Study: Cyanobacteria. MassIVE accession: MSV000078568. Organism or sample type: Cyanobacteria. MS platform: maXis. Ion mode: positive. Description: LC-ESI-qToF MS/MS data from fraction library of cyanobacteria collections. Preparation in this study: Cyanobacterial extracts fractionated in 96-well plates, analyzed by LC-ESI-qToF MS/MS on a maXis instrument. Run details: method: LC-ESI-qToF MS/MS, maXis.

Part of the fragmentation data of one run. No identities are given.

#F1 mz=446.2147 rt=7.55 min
446.216 100; 444.332 10; 342.152 6; 264.124 5; 337.236 5; 190.094 4; 443.317 4; 109.097 4; 196.046 4; 340.156 4; 343.158 4; 414.294 4; 221.117 4; 331.153 4

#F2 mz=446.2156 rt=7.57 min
446.215 100; 444.329 5; 443.334 3; 385.246 3; 233.114 3; 362.234 3; 249.143 3; 330.212 3; 438.224 3; 260.160 2; 297.237 2; 432.174 2; 121.023 2; 261.240 2

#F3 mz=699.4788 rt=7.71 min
361.234 100; 275.161 54; 362.238 24; 385.233 10; 276.164 10; 234.159 9; 315.194 7; 263.160 6; 343.225 6; 235.130 5; 697.652 5; 274.158 4; 363.241 4

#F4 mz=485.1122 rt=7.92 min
485.113 100; 482.301 11; 442.194 9; 385.229 7; 245.122 7; 347.900 7; 405.258 7; 483.308 7; 197.156 6; 349.886 6; 352.321 6; 373.218 6; 469.257 6; 409.185 6

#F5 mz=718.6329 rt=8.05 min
718.636 100; 229.132 9; 347.248 8; 369.249 7; 377.224 7; 650.913 7; 670.828 7; 166.069 6; 339.114 6; 395.261 6; 614.333 6; 275.170 6; 347.185 6; 441.283 6

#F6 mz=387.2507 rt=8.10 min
258.160 100; 299.161 87; 387.251 68; 217.118 40; 367.800 17; 259.163 16; 275.164 15; 221.115 14; 219.124 14; 301.173 14; 369.240 12; 178.096 11; 370.242 11; 218.123 11

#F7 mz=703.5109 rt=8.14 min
363.251 100; 275.161 43; 364.255 21; 234.159 14; 345.240 13; 361.233 8; 346.245 7; 276.165 6; 365.257 5; 292.161 4; 274.153 4

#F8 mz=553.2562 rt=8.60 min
553.256 100; 518.321 11; 397.085 8; 419.181 7; 420.183 7; 551.398 7; 486.845 7; 531.311 7; 230.922 7; 384.908 7; 339.077 6; 551.335 5

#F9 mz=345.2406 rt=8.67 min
345.240 100; 201.149 18; 343.229 17; 155.109 11; 162.077 8; 279.231 8; 219.133 8; 286.315 8; 109.099 7; 181.059 7; 141.089 6; 244.207 6; 148.091 6; 174.119 6

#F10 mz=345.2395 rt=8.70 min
345.240 100; 343.218 17; 280.951 7; 168.098 7; 201.147 7; 317.196 7; 278.897 7; 280.184 7; 207.102 6; 302.137 6; 297.110 6; 148.086 6; 231.094 6; 308.270 6

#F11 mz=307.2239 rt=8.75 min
307.224 100; 305.174 7; 305.148 6; 305.252 4; 261.233 3; 238.908 3; 153.130 3; 242.862 3; 149.027 3; 272.762 3; 304.897 3; 141.103 3; 241.979 3; 263.196 3

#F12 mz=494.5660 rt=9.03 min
494.565 100; 288.920 7; 226.950 6; 374.137 5; 430.916 4; 376.149 4; 432.388 4; 485.339 3; 487.209 3; 242.282 3; 251.119 3; 340.269 3; 442.298 3; 278.168 3

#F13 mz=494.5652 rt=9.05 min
494.565 100; 226.950 13; 288.920 10; 240.896 5; 326.881 5; 492.478 5; 492.557 5; 377.309 4; 268.302 4; 196.140 4; 260.892 4; 313.128 4; 290.923 4; 288.176 4

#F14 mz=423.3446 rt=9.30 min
423.344 100; 421.227 10; 288.916 8; 406.812 6; 377.323 6; 393.246 5; 218.076 5; 264.171 5; 266.070 5; 347.250 5; 354.269 5; 382.307 5; 421.257 5; 151.150 5

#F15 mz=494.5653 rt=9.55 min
494.566 100; 288.919 11; 381.292 5; 453.785 3; 226.955 3; 191.017 3; 382.294 3; 459.811 2; 158.961 2; 290.933 2; 445.868 2; 492.545 2; 186.943 2; 362.336 2

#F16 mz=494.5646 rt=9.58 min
494.566 100; 288.922 7; 381.298 6; 226.950 4; 405.745 4; 382.299 3; 364.297 3; 155.074 3; 461.241 3; 242.285 3; 428.832 3; 292.908 3; 356.916 3; 290.932 3

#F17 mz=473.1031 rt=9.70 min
473.102 100; 471.104 92; 471.329 23; 467.541 14; 172.115 13; 466.535 12; 173.124 12; 200.031 7; 320.868 7; 116.055 7; 270.017 6; 363.921 6; 430.822 6; 296.675 6

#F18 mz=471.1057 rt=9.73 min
471.107 100; 172.117 17; 116.051 11; 468.540 7; 467.543 6; 268.017 4; 117.058 4; 469.364 4; 288.035 4; 286.038 3; 469.548 3; 339.129 3; 330.267 3; 438.266 3

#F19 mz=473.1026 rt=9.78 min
471.106 100; 473.103 56; 172.117 23; 200.951 15; 471.331 14; 470.819 8; 173.117 8; 306.971 7; 412.080 7; 388.223 7; 201.122 6; 116.048 6; 409.193 6; 361.878 6

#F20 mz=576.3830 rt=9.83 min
576.383 100; 565.882 15; 540.301 14; 199.140 10; 556.622 10; 573.931 9; 133.085 9; 235.130 9; 372.983 8; 224.110 8; 243.939 8; 430.908 8; 306.896 7; 309.190 7

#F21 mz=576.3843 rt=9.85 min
576.386 100; 573.903 8; 565.391 7; 306.908 7; 574.405 6; 226.952 6; 573.382 5; 133.085 5; 440.264 5; 336.259 4; 547.007 4; 358.777 4; 466.262 4; 574.315 4

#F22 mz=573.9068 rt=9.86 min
573.906 100; 565.405 68; 233.127 37; 263.132 36; 540.842 36; 565.884 36; 439.254 33; 531.579 31; 437.155 30; 62.090 29; 529.470 29; 571.414 29; 301.166 28; 314.233 27

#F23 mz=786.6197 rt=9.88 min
718.632 100; 719.636 51; 226.955 26; 740.596 17; 720.641 14; 605.579 12; 424.906 12; 741.607 12; 689.727 11; 228.951 10; 711.272 10; 389.853 10; 393.283 10; 786.620 10

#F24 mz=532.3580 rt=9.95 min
532.355 100; 529.369 13; 295.233 10; 306.270 9; 521.356 8; 418.224 8; 226.949 7; 397.218 7; 530.603 7; 158.962 7; 497.317 7; 521.865 7; 522.387 7; 367.796 6

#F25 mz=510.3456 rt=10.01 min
510.347 100; 508.582 71; 270.315 12; 499.343 10; 172.130 9; 499.860 9; 217.959 9; 373.215 8; 457.893 8; 175.151 7; 410.470 7; 508.831 7; 471.104 7; 371.156 6

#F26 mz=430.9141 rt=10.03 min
226.951 100; 158.965 20; 146.976 10; 428.317 9; 321.303 8; 429.307 7; 294.936 7; 315.270 7; 327.299 7; 370.845 6; 367.270 6; 224.009 6; 363.936 6; 227.953 6

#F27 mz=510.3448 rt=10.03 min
508.580 100; 510.344 41; 212.957 7; 499.846 7; 282.327 7; 217.950 6; 232.130 6; 471.125 6; 226.956 6; 444.868 6; 507.251 6; 185.892 5; 188.099 5; 472.084 5

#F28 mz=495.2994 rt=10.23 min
495.300 100; 226.951 9; 362.927 3; 158.966 1; 381.301 1; 471.789 1; 440.952 1; 492.549 1; 413.273 1; 294.936 1; 493.560 1; 316.310 1; 453.999 1; 430.915 1

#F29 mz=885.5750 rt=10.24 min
495.299 100; 494.566 64; 496.301 45; 413.262 34; 226.950 21; 495.569 17; 414.271 16; 410.472 12; 411.475 12; 421.041 11; 163.152 10; 718.633 10; 329.243 10; 253.896 10

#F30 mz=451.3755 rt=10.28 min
451.376 100; 413.265 13; 414.267 6; 382.303 4; 433.229 4; 301.151 4; 381.299 3; 412.012 3; 318.878 3; 407.323 3; 317.671 3; 189.064 3; 261.046 3; 334.832 3

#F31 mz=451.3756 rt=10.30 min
451.376 100; 381.299 9; 382.300 8; 122.063 7; 449.194 6; 158.961 5; 350.802 5; 404.287 5; 449.305 5; 303.178 5; 306.884 5; 251.147 5; 133.107 5; 362.927 5

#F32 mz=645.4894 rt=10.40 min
645.489 100; 226.952 31; 158.962 21; 643.402 14; 306.889 12; 595.568 10; 362.920 10; 411.292 10; 494.582 10; 256.079 9; 264.936 9; 230.045 9; 376.871 9; 566.933 9

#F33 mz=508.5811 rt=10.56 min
508.581 100; 506.562 9; 256.261 9; 347.797 6; 440.251 6; 415.783 6; 451.781 6; 472.748 5; 284.284 5; 158.962 5; 167.006 5; 285.329 5; 306.900 5; 367.233 5

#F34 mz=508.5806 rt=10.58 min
508.584 100; 226.949 11; 281.209 7; 203.123 5; 156.986 5; 488.332 5; 506.411 5; 349.176 5; 506.532 4; 465.377 4; 184.890 4; 220.251 4; 308.897 4

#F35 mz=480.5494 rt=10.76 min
480.552 100; 441.293 15; 465.505 10; 277.910 9; 149.059 9; 226.953 9; 190.932 8; 162.939 7

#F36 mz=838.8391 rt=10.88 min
226.952 100; 566.890 76; 634.876 52; 702.864 50; 430.911 29; 362.928 21; 158.965 20; 498.899 17; 838.834 15; 567.886 13; 294.935 12; 432.921 11; 635.865 11; 275.285 11

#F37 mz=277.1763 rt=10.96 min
256.133 100; 275.234 78; 275.330 58; 277.175 53; 254.129 49; 212.075 47; 180.995 46; 166.946 40; 141.963 39; 221.171 37; 255.802 36; 253.112 34; 275.204 34

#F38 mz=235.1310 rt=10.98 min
122.123 100; 233.172 56; 233.226 50; 233.272 45

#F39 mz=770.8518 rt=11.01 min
499.160 100; 227.070 98; 567.184 87; 431.137 70; 363.115 62; 635.205 42; 703.236 24; 228.072 15; 295.094 13; 569.206 12; 768.057 11; 159.052 11; 403.989 11; 625.398 10

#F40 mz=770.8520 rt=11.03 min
227.070 100; 567.181 69; 431.138 51; 499.161 44; 363.112 29; 159.045 21; 635.203 12; 704.982 9; 438.392 9; 432.140 9; 500.168 8; 568.187 8; 569.180 7; 254.006 7

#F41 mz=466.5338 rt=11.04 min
205.120 100; 295.092 97; 464.544 78; 352.997 76; 464.754 75; 227.061 72; 350.984 68; 431.139 66; 253.004 60; 464.471 59; 91.025 57; 253.260 57; 157.070 56; 363.124 53

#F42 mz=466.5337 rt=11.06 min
159.053 100; 352.979 88; 363.122 71; 295.092 69; 301.336 69; 464.761 69; 227.074 54; 284.957 54

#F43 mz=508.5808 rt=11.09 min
506.668 100; 441.527 60; 302.338 47; 375.083 45; 91.024 39; 289.930 37; 175.126 36; 315.328 36; 329.410 36; 371.362 35; 505.808 35; 145.142 32; 441.382 32; 217.026 31

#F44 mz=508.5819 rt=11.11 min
227.070 100; 275.306 41; 255.270 40; 149.097 37; 346.968 37; 445.121 33; 471.439 33; 305.333 33; 301.363 32; 217.009 31; 408.673 31; 466.490 31; 505.606 31; 166.178 30

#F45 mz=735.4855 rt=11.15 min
227.069 100; 635.201 23; 431.140 21; 733.238 18; 567.180 17; 228.071 15; 159.042 14; 499.163 12; 363.118 11; 408.440 10; 432.147 10; 399.433 9; 703.246 9; 644.922 9

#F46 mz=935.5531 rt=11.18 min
579.559 100; 503.508 69; 227.067 67; 534.540 53; 580.561 49; 551.517 38; 465.469 34; 504.513 33; 535.539 32; 552.519 29; 625.594 28; 635.208 27; 667.620 27; 477.496 26

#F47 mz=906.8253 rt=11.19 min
227.069 100; 904.030 30; 905.037 27; 363.114 20; 576.563 20; 661.642 19; 431.130 17; 635.199 17; 662.644 16; 515.504 15; 575.567 15; 577.561 14; 660.641 14; 499.157 14

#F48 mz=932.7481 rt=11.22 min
504.508 100; 534.533 84; 503.504 82; 535.542 79; 579.560 79; 667.620 51; 580.562 44; 551.535 40; 638.604 39; 493.480 38; 552.521 38; 551.519 35; 565.536 30; 625.585 29

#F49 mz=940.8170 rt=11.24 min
937.041 100; 938.043 62; 363.117 30; 665.554 27; 503.505 26; 431.141 25; 227.069 23; 939.046 21; 635.210 20; 504.515 17; 535.546 17; 638.600 17; 580.570 17; 921.031 17

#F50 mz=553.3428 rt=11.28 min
497.536 100; 498.541 44; 441.439 11; 499.543 7; 550.912 6; 227.066 5; 538.573 4

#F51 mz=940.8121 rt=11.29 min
938.040 100; 937.035 51; 227.069 44; 535.540 34; 534.536 20; 638.593 19; 499.164 18; 939.052 18; 639.616 17; 580.560 16; 536.556 15; 665.551 15; 861.985 13; 363.110 13

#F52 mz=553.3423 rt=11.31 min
497.536 100; 498.541 44; 499.535 12; 441.449 12; 442.444 6; 550.914 6

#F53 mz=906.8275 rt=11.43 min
227.069 100; 771.251 42; 635.203 40; 703.230 38; 431.141 35; 567.185 31; 363.114 30; 904.028 24; 499.159 17; 705.240 12; 295.093 12; 742.794 12; 905.033 12; 228.075 11

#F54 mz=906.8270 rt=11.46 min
227.069 100; 771.254 75; 363.114 64; 431.138 60; 905.047 46; 635.210 44; 839.277 44; 904.031 34; 499.157 27; 703.231 24; 873.313 17; 567.188 16; 704.238 13; 295.091 12

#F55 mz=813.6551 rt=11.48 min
227.069 100; 557.705 44; 363.111 38; 585.753 36; 295.090 32; 431.142 29; 291.340 27; 810.934 25; 243.050 24; 606.241 23; 766.975 23; 151.163 21; 315.381 21; 494.824 21

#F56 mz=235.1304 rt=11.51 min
135.120 100; 123.127 70; 137.167 63; 184.879 60; 188.199 59; 151.942 56; 219.984 41; 226.219 41; 179.159 40

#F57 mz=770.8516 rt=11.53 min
227.068 100; 431.137 63; 499.160 51; 567.180 38; 635.201 32; 159.045 29; 363.112 25; 295.088 12; 228.068 12; 703.233 12; 768.051 8; 474.066 8; 235.249 8; 365.123 8

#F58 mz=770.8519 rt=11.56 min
227.068 100; 499.155 80; 431.136 72; 363.111 63; 567.175 52; 635.202 31; 703.226 31; 159.046 27; 364.128 16; 500.158 12; 432.129 11; 636.225 11; 706.988 11; 295.090 11

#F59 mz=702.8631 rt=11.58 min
227.066 100; 431.130 72; 363.109 33; 159.044 30; 567.176 21; 499.149 20; 295.083 18; 432.141 11; 228.070 10; 501.152 9; 487.504 8; 532.648 8; 161.049 8; 449.130 8

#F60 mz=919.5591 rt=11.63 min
227.062 100; 563.543 98; 578.572 70; 564.547 68; 622.585 67; 535.498 56; 536.507 53; 535.533 52; 477.500 51; 579.575 51; 363.104 50; 505.505 43; 651.607 42; 492.492 40
